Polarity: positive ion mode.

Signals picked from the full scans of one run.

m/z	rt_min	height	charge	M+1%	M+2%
158.963	0.18	8.3e1	-	-	-
146.166	0.69	6.3e1	-	-	-
151.037	0.70	1.1e2	-	-	-
300.903	0.70	6.5e1	-	-	-
445.832	0.70	6.2e1	-	-	-
223.988	0.71	4.4e2	-	-	-
111.009	0.71	3.2e2	-	-	-
671.837	0.71	2.5e2	-	-	-
640.883	0.71	2.3e2	-	-	-
638.881	0.71	2.1e2	-	-	-
641.874	0.71	2.0e2	-	-	-
224.991	0.71	1.5e2	-	-	-
700.788	0.71	1.5e2	-	-	-
384.926	0.71	1.4e2	-	-	-
702.788	0.71	1.3e2	1	47	-
701.791	0.71	1.3e2	-	-	-
268.950	0.71	1.3e2	-	-	-
202.973	0.71	1.2e2	-	-	-
415.879	0.71	1.2e2	-	-	-
643.859	0.71	1.1e2	-	-	-
555.856	0.71	7.2e1	-	-	-
526.900	0.71	7.0e1	-	-	-
674.815	0.71	6.7e1	-	-	-
613.869	0.71	6.6e1	-	-	-
117.948	0.71	6.1e1	-	-	-
412.923	0.71	6.0e1	-	-	-
110.000	0.72	7.9e2	-	-	-
213.915	0.72	4.2e2	1	26	20
140.961	0.72	4.1e2	-	-	-
182.963	0.72	3.8e2	-	-	-
254.942	0.72	3.6e2	1	27	22
112.006	0.72	3.1e2	-	-	-
200.974	0.72	3.0e2	-	-	-
669.834	0.72	2.7e2	-	-	-
670.837	0.72	2.0e2	-	-	-
639.884	0.72	1.8e2	-	-	-
231.926	0.72	1.6e2	1	27	-
382.929	0.72	1.6e2	-	-	-
112.968	0.72	1.5e2	-	-	-
184.963	0.72	1.4e2	-	-	-
673.827	0.72	1.4e2	-	-	-
128.021	0.72	1.4e2	-	-	-
183.965	0.72	1.2e2	-	-	-
201.976	0.72	9.9e1	-	-	-
644.849	0.72	7.8e1	-	-	-
475.775	0.72	7.4e1	-	-	-
524.902	0.72	6.8e1	-	-	-
446.827	0.72	6.2e1	-	-	-
672.832	0.73	1.8e2	-	-	-
225.988	0.73	1.7e2	-	-	-
444.828	0.73	1.3e2	-	-	-
141.963	0.73	9.0e1	-	-	-
410.919	0.73	6.9e1	-	-	-
330.852	0.73	6.8e1	-	-	-
285.895	0.73	6.3e1	-	-	-
129.032	0.73	6.3e1	-	-	-
114.989	0.74	1.5e2	1	16	-
320.864	0.76	9.0e2	-	-	-
351.819	0.76	4.3e2	-	-	-
526.759	0.78	2.8e2	-	-	-
274.873	0.78	2.3e2	-	-	-
442.796	0.78	2.1e2	-	-	-
528.755	0.78	1.5e2	-	-	-
610.720	0.78	9.7e1	-	-	-
696.673	0.78	7.1e1	-	-	-
358.836	0.78	6.7e1	-	-	-
716.610	0.79	3.9e2	-	-	-
800.574	0.79	2.7e2	-	-	-
802.571	0.79	2.1e2	-	-	-
968.501	0.79	1.7e2	-	-	-
1038.480	0.79	1.1e2	-	-	-
954.526	0.79	9.7e1	-	-	-
190.913	0.79	8.5e1	-	-	-
290.845	0.80	3.4e3	-	-	-
206.880	0.80	2.0e3	-	-	-
292.846	0.80	1.2e3	1	5	13
542.729	0.80	1.1e3	1	9	55
458.768	0.80	9.2e2	-	-	-
208.885	0.80	6.6e2	-	-	-
460.768	0.80	4.7e2	-	-	-
632.651	0.80	4.3e2	-	-	-
380.765	0.80	4.0e2	-	-	-
634.650	0.80	2.9e2	-	-	-
374.808	0.80	1.9e2	-	-	-
291.852	0.80	1.8e2	-	-	-
382.765	0.80	1.8e2	-	-	-
710.653	0.80	1.7e2	-	-	-
616.674	0.80	1.6e2	-	-	-
550.691	0.80	1.4e2	-	-	-
376.807	0.80	6.6e1	-	-	-
1178.401	0.80	5.9e1	-	-	-
122.923	0.80	1.1e3	-	-	-
124.925	0.80	2.4e2	-	-	-
786.588	0.80	1.1e2	-	-	-
207.892	0.80	1.0e2	-	-	-
448.746	0.81	2.2e2	-	-	-
622.634	0.81	9.7e1	-	-	-
208.973	0.82	7.3e2	-	-	-
112.897	0.82	5.5e2	-	-	-
114.896	0.82	2.6e2	-	-	-
185.033	0.83	3.9e2	-	-	-
171.019	0.83	2.6e2	-	-	-
175.120	0.83	2.0e2	-	-	-
222.032	0.83	1.9e2	-	-	-
296.067	0.83	9.4e1	-	-	-
348.778	0.84	1.0e2	-	-	-
105.111	0.84	8.3e1	-	-	-
258.111	0.85	1.3e2	-	-	-
305.136	0.85	7.8e1	-	-	-
186.019	0.85	2.0e2	-	-	-
174.895	0.85	1.6e2	-	-	-
472.854	0.85	6.4e1	-	-	-
120.067	0.85	5.9e1	-	-	-
130.048	0.86	4.6e2	-	-	-
104.070	0.86	1.5e2	-	-	-
102.054	0.86	1.4e2	-	-	-
147.077	0.87	3.1e2	-	-	-
215.019	0.87	1.5e2	-	-	-
219.027	0.88	1.9e2	-	-	-
455.113	0.90	5.6e2	-	-	-
249.037	0.90	1.0e2	-	-	-
138.052	0.91	4.7e2	-	-	-
293.062	0.91	8.3e2	-	-	-
263.015	0.92	7.0e2	1	10	-
116.068	0.92	4.4e2	-	-	-
247.045	0.92	8.8e1	-	-	-
490.179	0.93	2.9e2	-	-	-
489.189	0.93	2.0e2	-	-	-
161.092	0.93	1.2e2	-	-	-
382.877	0.93	6.4e1	-	-	-
543.130	0.94	1.0e3	1	28	16
325.111	0.94	5.3e2	-	-	-
276.118	0.94	5.0e2	-	-	-
335.063	0.94	4.3e2	-	-	-
127.039	0.94	2.3e2	-	-	-
277.108	0.94	2.1e2	-	-	-
145.051	0.94	1.6e2	-	-	-
685.239	0.94	1.3e2	-	-	-
123.056	0.94	1.2e2	-	-	-
707.210	0.94	1.2e2	-	-	-
706.186	0.94	1.1e2	-	-	-
523.186	0.94	9.9e1	-	-	-
361.136	0.94	9.9e1	-	-	-
514.126	0.94	9.6e1	-	-	-
867.255	0.94	9.2e1	-	-	-
163.061	0.94	8.7e1	-	-	-
677.178	0.94	7.9e1	-	-	-
1189.436	0.94	7.5e1	-	-	-
1578.988	0.94	6.7e1	-	-	-
279.047	0.94	6.5e1	-	-	-
381.063	0.95	3.6e3	-	-	-
383.077	0.95	8.8e2	1	19	-
348.069	0.95	8.6e2	1	15	-
365.104	0.95	4.4e2	1	17	-
1065.314	0.95	2.3e2	1	44	-
738.152	0.95	1.5e2	1	62	-
1407.428	0.95	1.4e2	1	63	39
484.117	0.95	1.3e2	-	-	-
885.246	0.95	7.4e1	-	-	-
541.135	0.95	6.9e1	2	57	-
1579.488	0.95	6.3e1	-	-	-
337.087	0.95	6.1e1	-	-	-
382.076	0.96	1.2e3	-	-	-
723.194	0.96	5.7e2	1	27	17
503.209	0.96	1.4e2	-	-	-
476.161	0.96	8.9e1	-	-	-
576.100	0.96	8.4e1	1	46	-
673.175	0.96	7.1e1	-	-	-
558.090	0.96	5.9e1	-	-	-
797.123	0.96	8.9e1	-	-	-
1201.253	0.96	7.1e1	-	-	-
1139.242	0.96	6.7e1	-	-	-
776.113	0.96	6.2e1	-	-	-
460.201	0.97	1.6e2	-	-	-
859.121	0.97	1.1e2	1	43	-
118.087	0.98	1.7e2	-	-	-
517.007	0.99	1.8e2	-	-	-
277.033	1.00	1.5e2	-	-	-
242.992	1.16	1.0e2	-	-	-
276.121	1.22	8.3e1	-	-	-
277.106	1.28	7.1e1	-	-	-
118.086	1.31	1.4e2	-	-	-
484.118	1.32	1.7e2	-	-	-
277.034	1.32	1.4e2	-	-	-
348.066	1.33	9.0e2	-	-	-
161.093	1.34	7.3e1	-	-	-
185.011	1.37	5.9e1	-	-	-
133.033	1.42	8.0e1	-	-	-
150.060	1.44	1.5e2	1	8	-
419.961	1.45	5.9e1	-	-	-
242.989	1.52	1.0e2	-	-	-
169.014	1.54	1.0e2	-	-	-
227.018	1.54	7.4e1	-	-	-
157.016	1.55	5.9e1	-	-	-
437.972	1.56	2.4e2	-	-	-
393.982	1.57	3.0e2	1	16	-
438.979	1.57	2.1e2	1	21	35
129.018	1.57	2.0e2	-	-	-
139.003	1.58	2.0e2	1	12	-
215.018	1.58	1.3e2	-	-	-
111.009	1.58	7.8e1	-	-	-
228.970	1.73	6.1e1	-	-	-
337.090	1.75	1.4e2	-	-	-
123.043	1.81	4.5e2	-	-	-
165.054	1.81	4.3e2	1	17	-
643.170	1.82	3.0e2	-	-	-
514.127	1.82	9.7e1	-	-	-
322.084	1.83	3.7e2	2	33	-
330.061	1.83	1.8e2	1	16	-
130.051	1.83	7.8e1	-	-	-
332.133	1.84	2.4e2	-	-	-
113.035	1.86	8.3e1	-	-	-
613.158	1.89	2.9e2	1	26	20
484.115	1.89	9.9e1	-	-	-
166.060	1.89	6.8e1	-	-	-
182.078	1.90	6.5e2	-	-	-
165.053	1.90	4.5e2	-	-	-
307.079	1.90	2.8e2	2	32	-
136.075	1.90	2.5e2	1	14	-
147.045	1.90	1.0e2	-	-	-
269.165	1.90	7.5e1	-	-	-
308.082	1.90	7.1e1	-	-	-
119.050	1.90	6.0e1	-	-	-
346.054	1.91	2.2e2	-	-	-
101.023	1.91	1.7e2	-	-	-
407.999	1.91	1.6e2	-	-	-
289.975	1.91	9.0e1	-	-	-
152.057	1.91	6.4e1	-	-	-
348.070	1.97	3.0e2	-	-	-
132.100	1.98	4.2e2	1	12	-
269.108	2.00	3.4e2	1	18	-
136.062	2.00	3.3e2	-	-	-
132.098	2.06	5.8e2	-	-	-
152.058	2.06	1.4e2	-	-	-
284.103	2.06	8.0e1	-	-	-
133.107	2.07	7.1e1	-	-	-
346.115	2.13	1.0e2	1	27	-
334.161	2.14	6.1e1	-	-	-
229.155	2.18	1.1e2	-	-	-
229.160	2.19	9.4e1	-	-	-
141.960	2.43	6.1e1	-	-	-
349.994	2.53	9.8e1	-	-	-
247.965	2.53	6.3e1	-	-	-
131.050	2.56	8.4e1	-	-	-
120.075	2.57	7.1e2	-	-	-
167.090	2.57	1.9e2	-	-	-
121.085	2.57	1.5e2	-	-	-
368.097	2.63	9.0e1	-	-	-
434.162	2.63	6.6e1	-	-	-
404.144	2.66	6.2e1	-	-	-
370.001	2.67	6.8e1	-	-	-
281.148	2.70	8.2e1	-	-	-
220.118	2.72	3.0e2	-	-	-
308.093	2.73	1.0e2	-	-	-
219.135	2.75	1.5e2	-	-	-
404.149	2.80	1.1e2	-	-	-
219.053	2.81	1.1e2	1	10	-
203.140	2.87	9.8e1	-	-	-
259.047	2.88	1.0e2	-	-	-
113.965	2.90	6.7e1	-	-	-
319.136	2.94	1.2e2	-	-	-
474.173	2.95	3.4e2	-	-	-
298.097	3.05	1.1e2	-	-	-
501.126	3.08	1.8e2	-	-	-
235.145	3.12	1.2e2	-	-	-
448.192	3.16	4.7e2	1	24	-
189.073	3.22	1.6e2	-	-	-
188.068	3.23	6.4e2	-	-	-
205.098	3.23	2.9e2	1	18	-
307.173	3.25	7.8e1	-	-	-
561.241	3.29	1.7e2	1	38	-
231.171	3.36	1.5e2	-	-	-
113.965	3.46	6.0e1	-	-	-
611.159	3.53	1.4e2	1	26	-
347.130	3.57	1.1e2	-	-	-
279.141	3.58	7.4e1	-	-	-
438.190	3.59	2.4e2	1	24	-
436.173	3.59	6.4e1	-	-	-
603.136	3.62	1.4e2	1	38	-
581.142	3.63	5.3e3	-	-	-
582.153	3.63	2.1e3	1	30	-
1161.297	3.63	1.9e2	-	-	-
580.142	3.63	1.6e2	-	-	-
613.140	3.63	1.0e2	1	35	-
608.110	3.63	9.3e1	-	-	-
1214.203	3.63	6.9e1	-	-	-
1183.279	3.63	6.9e1	1	50	-
563.142	3.64	1.3e2	-	-	-
580.150	3.64	1.1e2	-	-	-
438.189	3.65	2.4e2	1	27	-
177.056	3.67	7.2e1	-	-	-
449.108	3.69	8.3e1	1	27	-
408.183	3.80	1.4e2	1	36	-
595.167	3.81	2.1e2	-	-	-
583.156	3.82	6.8e2	-	-	-
604.131	3.82	6.3e1	-	-	-
580.145	3.83	1.6e2	-	-	-
1162.299	3.83	1.0e2	-	-	-
579.141	3.83	8.5e1	-	-	-
680.070	3.83	7.2e1	-	-	-
597.158	3.83	6.6e1	-	-	-
406.164	3.86	9.1e1	-	-	-
727.208	3.86	7.3e1	-	-	-
408.178	3.86	2.4e2	1	32	-
582.153	3.88	2.4e3	-	-	-
563.140	3.88	2.3e2	-	-	-
1161.292	3.88	2.3e2	-	-	-
603.133	3.88	1.7e2	-	-	-
584.156	3.88	1.6e2	1	34	-
613.141	3.88	1.4e2	-	-	-
245.185	3.88	1.3e2	-	-	-
634.060	3.88	1.0e2	-	-	-
1214.215	3.88	9.5e1	-	-	-
608.106	3.88	8.2e1	-	-	-
635.073	3.88	7.2e1	1	28	-
1163.316	3.88	6.6e1	-	-	-
422.159	3.89	1.1e2	-	-	-
565.148	3.90	4.6e3	1	46	13
1145.299	3.90	1.4e2	-	-	-
547.145	3.91	1.9e2	-	-	-
587.139	3.91	1.4e2	-	-	-
209.156	3.93	7.5e1	-	-	-
612.167	3.95	3.9e3	1	34	8
449.108	3.95	3.4e2	1	25	-
610.153	3.95	2.5e2	-	-	-
633.143	3.95	1.9e2	-	-	-
665.082	3.95	1.9e2	-	-	-
1221.319	3.95	1.8e2	-	-	-
1274.231	3.95	1.6e2	-	-	-
643.153	3.95	1.6e2	1	27	-
609.146	3.95	1.1e2	-	-	-
1832.486	3.95	7.0e1	-	-	-
667.089	3.95	6.0e1	-	-	-
1276.229	3.96	6.2e1	-	-	-
515.139	3.97	1.1e2	1	28	-
757.216	3.98	9.2e1	-	-	-
422.162	4.00	1.0e2	-	-	-
595.167	4.02	3.3e2	1	33	10
337.055	4.03	9.2e1	1	23	-
209.155	4.03	7.3e1	-	-	-
652.809	4.05	1.1e2	2	65	-
245.186	4.07	1.4e2	-	-	-
587.136	4.08	1.9e2	-	-	-
547.149	4.08	1.5e2	-	-	-
565.151	4.09	3.9e3	1	42	11
727.215	4.09	1.2e2	-	-	-
727.209	4.10	1.5e2	-	-	-
730.046	4.11	2.7e2	1	65	23
1068.111	4.11	1.6e2	-	-	-
437.993	4.11	1.4e2	-	-	-
1406.183	4.11	8.8e1	-	-	-
340.072	4.12	9.2e2	-	-	-
341.079	4.12	2.2e2	-	-	-
434.016	4.12	1.0e2	-	-	-
449.099	4.14	2.3e3	-	-	-
450.112	4.14	6.6e2	-	-	-
448.103	4.14	9.8e1	-	-	-
773.193	4.16	1.0e2	1	50	-
1151.287	4.18	1.2e2	-	-	-
618.070	4.18	9.5e1	-	-	-
592.103	4.18	6.3e1	2	74	-
610.267	4.18	6.2e1	1	30	-
566.157	4.19	2.9e3	1	30	6
547.145	4.19	3.2e2	1	29	-
1129.305	4.19	1.2e2	-	-	-
340.078	4.19	6.0e1	-	-	-
587.141	4.19	1.9e2	-	-	-
1182.223	4.19	1.0e2	1	90	-
619.077	4.19	7.7e1	-	-	-
611.165	4.24	6.8e1	-	-	-
236.179	4.27	4.4e2	-	-	-
237.190	4.27	6.3e1	-	-	-
596.171	4.30	4.3e3	1	34	8
433.113	4.30	4.5e2	1	26	-
617.146	4.30	2.6e2	1	33	15
648.078	4.30	2.6e2	-	-	-
649.078	4.30	2.0e2	-	-	-
1242.244	4.30	1.9e2	1	97	51
1211.308	4.30	1.4e2	1	50	-
536.224	4.32	6.3e1	1	32	-
650.090	4.32	6.2e1	-	-	-
480.222	4.36	4.1e2	1	26	-
741.204	4.39	5.9e1	-	-	-
757.197	4.40	6.2e3	1	49	16
179.069	4.40	6.6e1	-	-	-
565.156	4.41	2.6e2	1	30	-
760.213	4.41	2.6e2	-	-	-
779.183	4.41	1.6e2	1	35	-
811.117	4.41	1.1e2	-	-	-
787.210	4.43	5.9e3	1	38	14
482.240	4.43	3.8e2	1	31	-
809.186	4.43	7.6e1	-	-	-
1411.376	4.43	6.3e1	1	79	-
841.120	4.43	6.0e1	-	-	-
626.183	4.44	3.9e3	1	32	8
463.125	4.44	2.3e2	1	26	-
647.158	4.44	2.0e2	1	29	-
678.087	4.44	1.9e2	-	-	-
1302.264	4.44	9.9e1	1	89	-
819.195	4.44	7.7e1	-	-	-
